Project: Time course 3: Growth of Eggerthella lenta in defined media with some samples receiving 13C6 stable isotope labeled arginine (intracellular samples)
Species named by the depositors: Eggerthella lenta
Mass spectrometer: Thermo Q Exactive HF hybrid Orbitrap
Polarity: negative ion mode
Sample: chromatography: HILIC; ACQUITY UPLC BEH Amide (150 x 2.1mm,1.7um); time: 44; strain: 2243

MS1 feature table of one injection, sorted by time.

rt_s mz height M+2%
560 295.8720 2.1e4 -
561 130.0510 1.9e5 -
561 198.8935 1.0e5 -
561 608.8370 8.8e4 -
561 259.8586 3.8e4 -
561 544.7982 2.3e4 -
561 156.0302 1.9e4 -
561 439.8181 1.9e4 -
561 258.0807 1.7e4 -
561 390.7608 1.6e4 -
561 398.8866 1.5e4 -
561 643.9487 1.5e4 -
561 194.9381 1.8e5 -
561 194.9359 9.3e4 -
561 387.8465 3.8e4 -
561 564.7793 2.9e4 -
561 434.8649 2.5e4 -
561 116.0378 1.9e4 -
562 741.9251 2.4e4 -
562 728.7960 2.1e4 -
563 289.8693 4.3e4 -
563 532.8417 3.3e4 -
563 446.8209 3.1e4 -
563 134.8947 2.8e4 -
563 630.8194 2.6e4 -
563 254.9136 2.4e4 -
563 207.0147 1.9e4 -
563 100.9337 2.3e5 -
563 237.8978 1.7e5 -
563 296.8203 6.8e4 -
563 335.8748 6.4e4 -
563 91.0201 6.1e4 -
563 90.9879 5.4e4 -
563 216.8539 4.7e4 -
563 161.9137 2.7e4 -
563 132.8679 2.1e4 -
563 154.0653 1.6e4 -
564 232.9317 1.8e5 -
564 210.9625 4.8e4 -
564 90.9337 1.6e4 -
565 252.0393 2.0e5 -
565 229.9374 1.1e5 -
565 362.8756 3.4e4 -
565 93.0459 3.7e4 -
565 118.9267 2.2e4 -
566 353.2366 2.1e5 -
566 358.2535 1.7e5 -
566 247.1122 1.4e5 -
566 242.1205 8.6e4 -
566 271.0817 8.3e4 -
566 160.0823 8.2e4 -
566 276.0981 7.7e4 -
566 404.2588 7.3e4 -
566 579.3744 6.4e4 -
566 155.0593 6.2e4 -
566 178.4511 5.4e4 -
566 183.1130 5.0e4 -
566 538.3857 5.0e4 -
566 179.8017 4.6e4 -
566 451.2135 4.3e4 -
566 334.1944 4.1e4 -
566 325.0552 4.0e4 -
566 215.1014 3.2e4 -
566 161.0948 3.1e4 -
566 817.4973 2.1e4 -
566 184.8900 1.8e4 -
566 140.9861 1.6e4 -
567 135.0961 1.6e5 -
567 399.2420 1.1e5 -
567 719.5215 7.3e4 -
567 584.3915 6.0e4 -
567 174.1016 5.3e4 -
567 533.3686 4.9e4 -
567 156.0780 4.8e4 -
567 360.2538 4.3e4 -
567 278.0986 3.0e4 -
567 137.0964 2.8e4 -
567 279.1061 1.9e4 -
567 212.0188 1.8e4 -
567 119.0728 1.7e4 -
567 177.1180 1.1e5 -
567 456.2308 4.0e4 -
567 132.0666 2.5e4 -
567 110.0724 2.2e4 -
567 202.9292 2.1e4 -
568 116.0717 1.7e5 -
568 631.3459 7.1e4 -
568 636.3623 5.8e4 -
568 154.0983 5.2e4 -
568 136.1293 5.1e4 -
568 173.1473 4.5e4 -
568 113.0736 2.9e4 -
568 602.3846 2.0e4 -
568 143.0544 1.7e4 -
569 735.3434 5.2e4 -
569 137.0357 3.5e4 -
569 381.2389 3.4e4 -
569 555.2109 2.0e5 -
569 217.0579 3.4e4 -
569 833.3204 2.8e4 -
569 549.1909 2.8e4 -
569 554.2075 2.6e4 -
569 260.0259 1.9e4 -
569 479.2160 1.7e4 -
569 116.9959 1.7e4 -
570 653.1882 8.7e4 -
570 118.9268 3.0e4 -
570 675.1705 2.2e4 -
570 212.1325 1.8e4 -
571 473.0558 2.1e5 -
571 375.0788 1.9e5 -
571 229.9374 1.3e5 -
571 252.0393 7.8e4 -
571 233.9301 7.2e4 -
571 191.0198 4.3e4 -
571 751.1656 3.9e4 -
571 185.9476 3.3e4 -
571 390.8708 3.1e4 -
571 186.9342 3.1e4 -
571 259.0229 3.0e4 -
571 210.9626 2.7e4 -
571 189.9405 2.1e4 -
571 340.0973 2.0e4 -
571 165.0194 1.6e4 -
571 163.0249 1.6e4 -
571 159.9653 1.5e5 -
571 188.9417 4.8e4 -
571 248.9219 2.8e4 -
571 185.9891 2.3e4 -
571 171.9106 1.9e4 -
571 237.8978 1.9e4 -
571 147.0300 1.8e4 -
572 571.0331 7.3e4 -
572 593.0153 3.7e4 -
572 184.9857 3.6e4 -
572 278.0856 2.1e4 -
572 243.0753 2.1e4 -
573 397.0606 6.3e4 -
573 495.0379 4.8e4 -
573 327.0331 4.2e4 -
573 117.9191 2.6e4 -
573 690.9925 2.5e4 -
573 135.0300 1.9e5 -
573 102.0197 1.5e5 -
573 116.0717 1.4e5 -
573 299.0836 6.1e4 -
573 148.0439 5.0e4 -
573 160.0824 3.1e4 -
573 105.0194 2.9e4 -
573 332.0320 1.8e4 -
573 187.8888 1.6e4 -
573 212.0168 1.5e4 -
573 155.0463 1.5e4 -
574 145.0983 1.6e5 -
574 180.1087 1.3e5 -
574 282.0299 6.0e4 -
574 196.9509 3.2e4 -
574 133.0336 3.2e4 -
574 191.0315 2.3e4 -
574 90.9995 2.2e4 -
574 373.1312 1.6e4 -
575 135.0961 2.3e5 -
575 234.0764 1.2e5 -
575 273.2064 1.0e5 -
575 236.0247 5.9e4 -
575 132.9463 3.9e4 -
575 375.1315 3.8e4 -
575 137.0965 3.6e4 -
575 427.1030 3.2e4 -
575 385.9730 3.1e4 -
575 414.1345 2.8e4 -
575 174.9470 2.6e4 -
575 232.0876 2.6e4 -
575 318.0164 2.5e4 -
575 138.1037 2.4e4 -
575 277.0276 2.3e4 -
575 321.0390 2.3e4 -
575 254.9136 2.2e4 -
576 164.9571 2.1e5 -
576 334.0016 4.7e4 -
576 390.9008 3.5e4 -
576 219.0220 2.5e4 -
576 258.1219 2.2e4 -
576 293.1761 1.9e4 -
576 147.0493 1.8e4 -
576 132.0666 1.8e4 -
576 91.0195 6.2e4 -
576 198.9179 5.0e4 -
576 96.9661 3.8e4 -
576 179.0562 2.8e4 -
576 194.9961 2.5e4 -
576 85.0044 1.6e4 -
576 158.9254 1.5e4 -
577 118.0510 2.3e5 -
577 412.8829 1.7e5 -
577 96.9713 1.3e5 -
577 165.0405 8.4e4 -
577 114.9341 7.2e4 -
577 118.9269 4.6e4 -
577 133.0143 4.2e4 -
